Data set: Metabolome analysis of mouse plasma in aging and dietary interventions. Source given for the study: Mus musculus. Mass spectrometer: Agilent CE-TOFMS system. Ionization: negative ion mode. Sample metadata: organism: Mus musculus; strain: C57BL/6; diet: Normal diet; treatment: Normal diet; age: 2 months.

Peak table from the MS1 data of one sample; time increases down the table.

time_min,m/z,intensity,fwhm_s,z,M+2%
25.97,61.719,1.5e3,9,-,-
26.00,60.876,2.7e3,5,-,-
26.03,120.242,5.7e3,6,-,-
26.03,61.140,2.5e3,4,-,-
26.04,58.972,4.3e3,5,-,-
26.04,62.028,2.4e3,7,-,-
26.04,92.582,1.8e3,4,-,-
26.05,58.758,4.2e3,10,-,-
26.05,106.025,1.8e3,11,-,-
26.05,121.599,1.6e3,5,-,-
26.06,120.843,2.7e3,5,-,-
26.06,118.514,1.8e3,4,-,-
26.06,92.649,1.5e3,5,-,-
26.07,60.437,4.4e3,6,-,-
26.07,58.793,4.2e3,6,-,-
26.07,120.447,4.2e3,8,-,-
26.07,58.851,4.0e3,7,-,-
26.10,120.383,4.4e3,3,-,-
26.10,58.896,4.0e3,5,-,-
26.11,121.759,1.5e3,4,-,-
26.12,194.984,2.3e3,14,-,-
26.12,118.072,1.8e3,9,-,-
26.12,118.932,1.7e3,6,-,-
26.13,60.166,7.0e3,4,-,-
26.13,60.518,3.8e3,3,-,-
26.13,121.894,1.4e3,8,-,-
26.14,121.143,2.8e3,6,-,-
26.14,123.993,1.8e3,4,-,-
26.14,344.977,1.5e3,62,-,-
26.15,60.251,5.8e3,8,-,-
26.15,58.941,4.7e3,7,-,-
26.15,61.094,2.9e3,7,-,-
26.15,118.135,2.0e3,9,-,-
26.15,61.819,1.4e3,8,-,-
26.16,194.989,2.4e3,31,-,-
26.16,682.030,1.6e3,3,-,-
26.17,60.491,3.9e3,6,-,-
26.17,60.536,3.7e3,8,-,-
26.17,61.130,2.7e3,4,-,-
26.17,124.034,1.6e3,12,-,-
26.19,92.666,1.5e3,9,-,-
26.20,120.173,7.2e3,10,-,-
26.20,94.018,4.1e3,8,-,-
26.20,61.545,1.7e3,4,-,-
26.21,61.692,1.6e3,5,-,-
26.22,58.776,4.3e3,7,-,-
26.22,118.514,1.9e3,5,-,-
26.22,106.025,1.8e3,7,-,-
26.23,94.996,1.5e3,7,-,-
26.24,60.374,4.9e3,9,-,-
26.24,92.363,3.1e3,7,-,-
26.26,61.194,2.4e3,5,-,-
26.26,123.989,1.6e3,6,-,-
26.26,65.998,1.5e3,17,-,-
26.30,58.896,4.2e3,6,-,-
26.30,144.991,2.1e3,15,-,-
26.30,682.024,1.6e3,31,-,-
26.31,94.015,4.4e3,17,-,-
26.32,60.184,6.9e3,6,-,-
26.32,118.236,2.0e3,6,-,-
26.32,118.046,1.8e3,7,-,-
26.32,62.158,1.4e3,7,-,-
26.33,59.805,1.0e4,8,-,-
26.33,60.523,3.9e3,5,-,-
26.33,94.992,1.8e3,19,-,-
26.34,92.156,9.8e3,7,-,-
26.34,60.392,4.6e3,5,-,-
26.35,60.247,6.2e3,6,-,-
26.35,92.391,2.9e3,9,-,-
26.35,194.984,2.5e3,5,-,-
26.35,92.475,2.3e3,5,-,-
26.35,106.021,2.0e3,15,-,-
26.35,118.767,1.8e3,5,-,-
26.36,118.552,1.9e3,7,-,-
26.37,120.243,5.8e3,5,-,-
26.37,58.941,4.8e3,4,-,-
26.37,60.509,4.0e3,7,-,-
26.37,118.287,2.0e3,5,-,-
26.39,118.501,1.9e3,8,-,-
26.39,118.590,1.9e3,5,-,-
26.39,118.926,1.8e3,5,-,-
26.40,60.324,5.2e3,6,-,-
26.40,92.347,3.0e3,5,-,-
26.40,61.285,2.1e3,5,-,-
26.40,61.408,1.9e3,4,-,-
26.42,60.202,6.5e3,5,-,-
26.42,144.995,2.1e3,12,-,-
26.42,121.438,1.8e3,6,-,-
26.42,121.746,1.5e3,5,-,-
26.43,121.143,2.7e3,10,-,-
26.44,60.727,3.0e3,4,-,-
26.44,120.881,2.7e3,6,-,-
26.45,59.770,1.0e4,6,-,-
26.45,120.173,7.4e3,14,-,-
26.46,92.268,4.2e3,7,-,-
26.46,91.035,1.9e3,7,-,-
26.46,61.431,1.8e3,7,-,-
26.46,92.671,1.5e3,8,-,-
26.47,120.849,2.6e3,7,-,-
26.47,118.135,2.0e3,6,-,-
26.49,58.704,4.1e3,5,-,-
26.49,106.021,1.7e3,29,-,-
26.49,124.034,1.5e3,6,-,-
26.50,58.941,4.5e3,5,-,-
26.51,120.485,4.0e3,5,-,-
26.51,106.025,1.8e3,9,-,-
26.51,118.882,1.5e3,12,-,-
26.52,92.464,2.2e3,8,-,-
26.53,60.315,5.4e3,5,-,-
26.53,121.406,2.0e3,8,-,-
26.54,61.090,3.3e3,15,-,-
26.55,92.133,1.1e4,18,-,-
26.55,121.310,2.0e3,5,-,-
26.57,60.963,2.5e3,5,-,-
26.59,58.918,4.2e3,7,-,-
26.59,61.568,1.7e3,7,-,-
26.59,121.778,1.5e3,7,-,-
26.60,60.184,6.7e3,8,-,-
26.60,121.419,2.0e3,5,-,-
26.60,61.336,2.0e3,13,-,-
26.60,118.920,1.6e3,5,-,-
26.61,92.218,4.1e3,3,-,-
26.61,120.447,4.1e3,5,-,-
26.61,61.769,1.4e3,5,-,-
26.62,59.895,8.4e3,8,-,-
26.62,120.626,3.4e3,7,-,-
26.62,120.683,3.3e3,8,-,-
26.64,120.958,2.6e3,5,-,-
26.64,144.990,2.1e3,11,-,-
26.64,118.336,2.0e3,6,-,-
26.64,61.728,1.5e3,7,-,-
26.65,58.646,4.1e3,7,-,-
26.65,194.988,2.6e3,21,-,-
26.65,121.207,2.4e3,5,-,-
26.65,118.621,1.9e3,4,-,-
26.65,121.464,1.8e3,5,-,-
26.68,120.997,2.4e3,4,-,-
26.70,61.418,1.9e3,4,-,-
26.71,118.927,1.8e3,5,-,-
26.71,118.660,1.7e3,4,-,-
26.73,92.146,1.1e4,5,-,-
26.73,59.959,7.3e3,7,-,-
26.73,62.028,2.6e3,15,-,-
26.74,121.688,1.5e3,8,-,-
26.76,150.043,1.5e3,13,-,-
26.78,59.778,1.0e4,5,-,-
26.78,94.991,1.7e3,21,-,-
26.78,61.655,1.5e3,7,-,-
26.81,58.847,3.9e3,6,-,-
26.81,144.990,1.9e3,5,-,-
26.82,62.062,1.4e3,7,-,-
26.84,157.038,4.1e3,14,-,-
26.84,118.971,1.8e3,7,-,-
26.84,61.701,1.6e3,7,-,-
26.86,119.930,6.8e3,6,-,-
26.86,92.218,4.3e3,5,-,-
26.86,92.313,3.3e3,5,-,-
26.86,118.882,1.7e3,7,-,-
26.88,120.837,2.7e3,5,-,-
26.88,118.933,1.7e3,9,-,-
26.89,61.149,2.5e3,7,-,-
26.89,118.646,1.7e3,4,-,-
26.90,119.847,8.4e3,6,-,-
26.90,60.337,5.1e3,5,-,-
26.90,121.381,1.8e3,3,-,-
26.91,60.148,7.5e3,12,-,-
26.92,61.637,1.6e3,8,-,-
26.92,61.710,1.6e3,7,-,-
26.93,60.568,3.8e3,5,-,-
26.94,120.695,3.3e3,5,-,-
26.94,94.996,1.5e3,5,-,-
26.94,124.039,1.4e3,5,-,-
26.95,120.907,2.4e3,8,-,-
26.95,61.399,2.0e3,11,-,-
26.96,60.423,4.6e3,5,-,-
26.96,121.272,2.1e3,9,-,-
26.96,61.522,1.8e3,6,-,-
26.98,60.672,3.3e3,6,-,-
26.98,61.326,2.0e3,5,-,-
26.98,65.998,1.4e3,8,-,-
26.99,59.819,9.6e3,7,-,-
26.99,60.166,8.4e3,10,-,-
26.99,120.274,5.1e3,5,-,-
26.99,120.951,2.5e3,9,-,-
27.00,94.016,4.9e3,56,-,-
27.00,120.843,2.6e3,10,-,-
27.00,61.199,2.4e3,5,-,-
27.00,92.470,2.3e3,7,-,-
27.00,92.515,2.0e3,5,-,-
27.00,92.615,1.6e3,7,-,-
27.01,60.206,6.4e3,9,-,-
27.01,60.700,3.2e3,5,-,-
27.01,122.041,2.6e3,7,-,-
27.01,194.989,2.2e3,6,-,-
27.01,118.236,2.1e3,8,-,-
27.01,118.349,2.1e3,4,-,-
27.02,92.313,3.6e3,5,-,-
27.02,120.817,2.7e3,5,-,-
27.03,58.971,4.4e3,6,-,-
27.03,118.489,1.8e3,7,-,-
27.04,61.792,1.5e3,5,-,-
27.05,92.190,4.9e3,11,-,-
27.06,92.162,6.1e3,6,-,-
27.08,120.357,4.7e3,5,-,-
27.08,58.883,4.0e3,6,-,-
27.09,58.816,4.3e3,5,-,-
27.10,144.995,1.9e3,4,-,-
27.10,118.552,1.8e3,11,-,-
27.13,120.447,4.2e3,8,-,-
27.13,120.638,3.4e3,5,-,-
27.13,92.403,2.7e3,7,-,-
27.13,194.984,2.4e3,5,-,-
27.13,89.023,1.4e3,16,-,-
27.14,120.280,5.5e3,4,-,-
27.14,106.021,1.8e3,11,-,-
27.15,120.805,2.7e3,4,-,-
27.17,60.156,7.1e3,7,-,-
27.17,60.184,7.1e3,23,-,-
27.17,120.242,5.7e3,5,-,-
27.17,58.941,4.8e3,5,-,-
27.17,58.914,4.0e3,5,-,-
27.17,118.476,1.8e3,7,-,-
27.18,120.843,2.5e3,6,-,-
27.18,121.227,2.3e3,6,-,-
27.18,123.989,1.8e3,12,-,-
27.19,119.937,6.9e3,7,-,-
27.19,122.041,2.6e3,5,-,-
27.20,60.121,9.1e3,7,-,-
27.20,61.267,2.3e3,7,-,-
27.21,58.625,3.8e3,5,-,-
27.21,682.023,1.6e3,39,-,-
27.22,59.958,7.6e3,4,-,-
27.22,60.890,2.6e3,7,-,-
27.22,144.995,1.8e3,3,-,-
27.24,59.913,7.9e3,5,-,-
27.24,94.995,1.5e3,11,-,-
27.25,59.778,1.0e4,7,-,-
27.25,123.993,1.9e3,11,-,-
27.25,61.564,1.7e3,3,-,-
27.25,124.035,1.6e3,4,-,-
27.25,91.036,1.6e3,11,-,-
27.27,58.865,4.1e3,6,-,-
27.29,60.727,3.2e3,8,-,-
27.29,60.763,3.1e3,5,-,-
27.30,58.802,4.2e3,7,-,-
27.30,58.842,4.1e3,4,-,-
27.30,194.988,2.5e3,13,-,-
27.30,106.025,1.6e3,4,-,-
27.31,60.931,2.6e3,5,-,-
27.32,118.122,1.9e3,7,-,-
27.32,94.992,1.7e3,9,-,-
27.33,119.809,9.2e3,5,-,-
27.33,60.292,5.4e3,5,-,-
27.33,60.745,3.0e3,5,-,-
27.34,144.995,1.7e3,7,-,-
27.35,92.492,2.1e3,5,-,-
27.37,72.996,1.4e3,5,-,-
27.38,120.173,7.6e3,5,-,-
27.39,119.962,6.6e3,5,-,-
27.40,60.464,4.4e3,15,-,-
27.40,122.046,2.6e3,4,-,-
27.40,121.380,1.9e3,5,-,-
27.41,58.598,3.4e3,4,-,-
27.41,58.562,3.4e3,7,-,-
27.41,61.221,2.4e3,5,-,-
27.43,94.018,4.4e3,10,-,-
27.44,59.949,7.5e3,6,-,-
27.44,144.991,2.1e3,25,-,-
27.44,61.682,1.6e3,5,-,-
27.45,61.477,1.9e3,6,-,-
27.48,123.993,1.8e3,5,-,-
27.49,60.184,6.8e3,15,-,-
27.49,122.042,2.6e3,6,-,-
27.50,120.172,7.3e3,5,-,-
27.50,106.025,1.8e3,14,-,-
27.51,60.229,6.3e3,13,-,-
27.51,120.683,3.4e3,9,-,-
27.52,60.166,6.9e3,24,-,-
27.52,60.636,3.6e3,10,-,-
27.52,92.336,3.1e3,4,-,-
27.52,60.854,2.7e3,6,-,-
27.52,77.022,1.7e3,11,-,-
27.52,682.021,1.6e3,14,-,-
27.53,58.865,4.0e3,8,-,-
27.53,120.766,2.7e3,7,-,-
27.54,119.809,8.9e3,5,-,-
27.55,61.158,2.5e3,5,-,-
27.57,94.991,1.6e3,12,-,-
27.58,58.802,4.5e3,8,-,-
27.58,124.035,1.6e3,3,-,-
27.58,61.787,1.5e3,4,-,-
27.59,123.989,1.8e3,3,-,-
27.60,60.184,6.8e3,5,-,-
27.60,58.909,4.1e3,10,-,-
27.60,121.393,1.9e3,4,-,-
27.60,118.046,1.8e3,7,-,-
27.60,118.780,1.8e3,5,-,-
27.60,61.765,1.6e3,8,-,-
27.62,59.805,1.0e4,9,-,-
27.62,58.937,4.8e3,5,-,-
27.62,58.852,4.0e3,4,-,-
27.62,194.988,2.7e3,16,-,-
27.63,58.883,4.0e3,7,-,-
27.64,58.492,2.3e3,6,-,-
27.64,294.982,1.9e3,277,-,-
27.67,61.213,2.4e3,7,-,-
27.67,144.995,1.8e3,12,-,-
27.67,118.907,1.5e3,6,-,-
27.67,92.699,1.5e3,9,-,-
27.68,92.218,4.4e3,5,-,-
27.68,58.651,3.9e3,10,-,-
27.68,120.836,2.7e3,3,-,-
27.68,118.882,1.6e3,5,-,-
27.68,61.893,1.5e3,11,-,-
27.69,194.984,2.5e3,14,-,-
27.70,92.352,3.2e3,7,-,-
27.70,118.249,2.0e3,4,-,-
27.71,61.783,1.5e3,7,-,-
27.72,60.668,3.4e3,6,-,-
27.72,121.566,1.7e3,4,-,-
27.73,61.235,2.4e3,5,-,-
27.73,118.691,1.5e3,5,-,-
27.74,58.918,4.1e3,8,-,-
27.76,59.778,1.0e4,4,-,-
27.77,92.475,2.3e3,5,-,-
27.77,123.990,1.8e3,7,-,-
27.78,58.941,4.8e3,4,-,-
27.78,61.372,2.0e3,5,-,-
27.78,294.975,1.6e3,7,-,-
27.79,59.760,1.1e4,6,-,-
27.79,144.991,2.0e3,4,-,-
27.80,120.358,4.7e3,4,-,-
27.81,120.958,2.5e3,8,-,-
27.82,61.117,2.7e3,7,-,-
27.82,118.122,2.0e3,9,-,-
27.82,61.646,1.6e3,8,-,-
27.83,120.715,3.0e3,5,-,-
27.84,144.995,1.9e3,4,-,-
27.84,61.445,1.8e3,5,-,-
27.86,58.771,4.2e3,3,-,-
27.86,118.539,1.7e3,6,-,-
27.88,58.515,2.7e3,5,-,-
27.88,194.989,2.4e3,9,-,-
27.88,61.870,1.5e3,5,-,-
27.90,92.190,4.8e3,3,-,-
27.90,121.470,1.8e3,7,-,-
27.90,118.628,1.8e3,4,-,-
27.91,118.660,1.7e3,6,-,-
27.92,144.990,2.1e3,7,-,-
27.93,121.201,2.4e3,4,-,-
27.93,61.495,1.8e3,5,-,-
27.93,121.579,1.7e3,4,-,-
27.96,60.799,2.9e3,6,-,-
27.97,120.173,7.2e3,6,-,-
